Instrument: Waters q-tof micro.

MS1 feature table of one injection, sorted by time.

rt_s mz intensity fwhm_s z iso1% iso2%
33 132.077 7.0e3 1 - - -
33 239.106 4.9e3 2 - - -
33 137.046 2.0e3 3 - - -
33 258.110 4.3e3 3 - - -
33 652.411 1.3e3 2 - - -
33 118.087 8.7e3 3 1 6 -
33 280.092 2.0e3 2 - - -
34 241.154 3.7e3 3 - - -
34 122.072 8.3e3 2 - - -
34 162.113 7.7e3 4 - - -
34 144.048 3.8e3 1 - - -
34 187.097 2.4e3 2 1 18 -
34 265.113 2.0e3 2 - - -
34 156.042 1.8e3 2 - - -
34 131.118 1.7e3 2 - - -
34 283.176 1.7e3 1 - - -
34 365.159 1.5e3 1 1 17 -
34 116.071 8.9e3 5 - - -
34 146.118 3.0e3 3 1 8 -
34 133.086 2.3e3 3 - - -
34 261.132 2.2e3 2 - - -
34 239.148 2.1e3 4 1 15 -
34 173.081 2.0e3 3 - - -
34 160.035 1.7e3 2 - - -
34 321.132 1.7e3 1 1 25 -
34 371.227 1.3e3 3 1 17 -
34 277.105 3.2e3 2 - - -
34 217.106 1.7e3 3 - - -
34 85.028 1.6e3 2 - - -
35 260.187 8.3e3 3 1 15 -
35 202.180 3.3e3 2 - - -
35 296.067 2.2e3 3 - - -
35 132.103 1.7e3 3 - - -
35 152.071 2.2e3 2 - - -
35 283.174 1.5e3 3 - - -
35 585.378 1.6e3 2 - - -
36 288.216 1.7e3 3 1 25 -
36 226.180 1.6e3 2 - - -
37 243.183 3.5e3 3 2 28 -
37 302.197 2.0e3 3 - - -
37 120.081 3.7e3 5 1 9 -
37 485.359 5.5e3 3 1 30 8
38 193.138 1.9e3 3 - - -
38 266.153 1.6e3 2 - - -
39 250.178 3.8e3 3 - - -
39 193.161 1.3e3 3 - - -
40 175.149 1.9e3 3 1 17 -
41 460.268 1.9e3 1 1 30 -
41 415.212 3.2e3 3 - - -
41 263.082 2.7e3 4 - - -
41 471.305 3.2e3 3 - - -
42 119.086 1.6e3 3 - - -
43 120.085 3.5e3 2 - - -
44 365.277 1.4e3 3 - - -
44 381.252 2.5e3 2 - - -
45 343.295 2.0e3 3 - - -
45 240.232 3.5e3 5 1 19 -
46 385.277 1.5e3 2 - - -
46 280.137 2.6e3 3 - - -
47 200.236 2.7e3 2 1 20 -
47 550.280 2.5e3 3 1 36 -
47 452.322 1.0e4 3 1 27 4
47 200.238 2.8e3 2 1 20 -
47 301.286 2.4e3 3 1 19 -
48 317.196 6.6e3 3 1 22 4
48 505.223 4.0e3 3 1 34 -
48 480.352 1.6e3 2 1 30 -
48 435.296 5.3e3 3 - - -
48 457.279 1.4e3 3 1 27 -
50 214.253 4.2e3 3 - - -
50 526.363 3.1e3 5 2 68 -
50 319.286 1.6e3 3 1 25 -
51 711.353 2.7e3 4 - - -
51 363.311 1.9e3 3 1 17 -
51 698.356 5.1e3 3 1 42 -
51 424.363 2.2e3 2 - - -
51 697.340 2.0e3 2 - - -
51 691.258 1.0e4 4 1 39 15
51 468.390 3.5e3 4 1 34 -
51 675.284 2.8e3 3 1 42 -
51 697.334 1.5e3 3 - - -
51 600.469 1.5e3 2 1 27 -
52 653.301 4.5e3 3 - - -
52 512.416 3.9e3 3 1 37 -
52 230.248 3.2e3 4 - - -
52 556.440 2.2e3 3 1 48 -
52 372.310 2.2e3 3 1 28 -
54 301.142 4.7e3 4 - - -
54 111.044 1.4e3 3 - - -
55 268.263 1.6e3 2 - - -
55 129.055 1.4e3 3 - - -
56 670.319 1.6e3 2 - - -
56 544.339 1.5e3 4 1 39 -
56 489.226 9.7e3 3 1 37 -
56 369.168 2.1e3 2 - - -
56 448.342 4.5e3 3 1 28 -
56 534.285 3.1e3 3 1 37 -
58 228.268 5.0e3 3 1 23 -
58 424.342 4.2e3 5 - - -
58 494.324 2.6e3 3 - - -
59 332.331 5.8e3 3 1 27 -
59 441.194 2.0e3 2 - - -
60 425.215 2.0e3 3 - - -
60 441.185 1.4e3 3 - - -
60 338.344 1.5e3 5 - - -
60 186.221 1.4e3 1 - - -
60 520.336 1.5e3 4 - - -
62 185.118 3.3e3 3 1 12 -
62 450.360 1.8e3 2 - - -
62 450.355 1.8e3 4 1 41 -
63 288.289 1.8e3 3 - - -
65 338.341 1.5e3 5 - - -
66 540.444 2.0e3 3 - - -
66 496.419 2.1e3 3 1 34 -
66 776.569 1.5e3 3 - - -
67 732.549 2.5e3 2 1 40 19
67 476.372 2.2e3 3 - - -
68 688.521 4.4e3 3 1 35 -
69 644.495 5.9e3 3 1 31 -
69 228.233 3.8e3 3 1 16 -
69 228.231 3.5e3 3 1 17 -
70 280.096 1.6e3 3 - - -
70 600.469 6.2e3 3 1 36 9
71 572.453 1.4e3 2 - - -
71 338.343 1.5e3 2 - - -
71 104.107 1.9e3 5 - - -
71 556.443 7.2e3 3 1 31 -
71 518.323 1.3e3 2 1 28 20
72 352.318 2.1e3 2 1 23 -
72 495.386 2.2e3 3 - - -
72 352.321 2.1e3 4 - - -
73 512.415 9.7e3 3 1 23 -
73 390.273 1.4e3 2 - - -
73 710.395 3.6e3 3 - - -
73 374.302 1.4e3 4 1 34 -
74 468.390 7.4e3 3 1 27 -
74 681.343 5.3e3 4 - - -
74 451.363 5.1e3 3 - - -
74 434.340 2.9e3 5 - - -
74 639.312 5.4e3 4 - - -
74 684.369 2.8e3 5 - - -
74 428.373 1.5e3 3 - - -
75 256.299 3.6e3 4 1 19 -
75 452.371 2.9e3 3 1 23 -
75 711.398 1.7e3 3 - - -
75 424.364 4.7e3 3 1 26 -
77 703.536 1.4e3 3 1 20 -
77 639.300 1.4e3 2 - - -
77 746.560 1.5e3 2 - - -
78 702.536 3.6e3 3 - - -
78 481.344 1.7e3 2 - - -
78 480.344 7.0e3 4 1 29 -
79 658.510 4.6e3 4 1 32 7
79 319.285 4.0e3 3 1 18 -
79 195.123 1.4e3 4 - - -
79 151.096 1.7e3 3 - - -
80 614.484 5.8e3 3 1 32 -
80 506.360 1.6e3 5 1 32 -
82 482.361 7.9e3 3 1 26 -
82 570.459 6.4e3 3 1 33 5
82 330.337 6.1e3 3 1 25 -
83 526.432 6.7e3 3 1 34 -
83 509.398 1.6e3 2 1 36 -
83 621.307 2.1e3 2 1 31 -
83 508.375 2.0e3 2 - - -
83 509.406 1.5e3 2 1 39 -
85 897.588 1.5e3 3 2 79 -
85 482.404 6.8e3 4 1 28 7
85 582.392 3.8e3 3 2 73 -
85 465.378 3.4e3 3 1 28 -
85 866.605 3.2e3 4 - - -
85 563.802 2.5e3 2 - - -
85 863.597 1.7e3 3 2 135 -
85 1126.834 1.1e4 2 1 35 -
85 545.408 2.9e3 3 1 29 -
85 301.187 2.6e3 2 2 35 -
85 1149.318 2.3e3 2 - - -
85 647.372 2.1e3 2 - - -
85 1164.783 2.4e3 3 1 45 -
86 867.103 2.6e3 3 2 63 -
86 654.391 2.0e3 5 - - -
86 900.592 1.7e3 1 - - -
86 301.184 1.5e3 3 - - -
86 1150.815 1.5e3 2 1 32 -
86 104.107 3.4e3 5 - - -
87 421.353 7.5e3 3 1 29 -
87 438.379 4.3e3 3 1 25 -
87 653.387 5.1e3 6 - - -
87 301.190 1.8e3 1 - - -
87 239.148 1.3e3 2 - - -
88 428.373 4.4e3 3 1 27 6
88 195.123 1.5e3 5 - - -
89 377.326 1.0e4 3 1 25 4
89 312.362 1.7e3 2 1 20 -
90 333.301 2.7e3 3 1 28 -
90 672.525 2.4e3 2 - - -
91 392.291 1.5e3 2 - - -
92 326.306 3.4e3 4 - - -
92 628.498 2.1e3 3 1 38 -
94 436.356 4.2e3 3 1 30 -
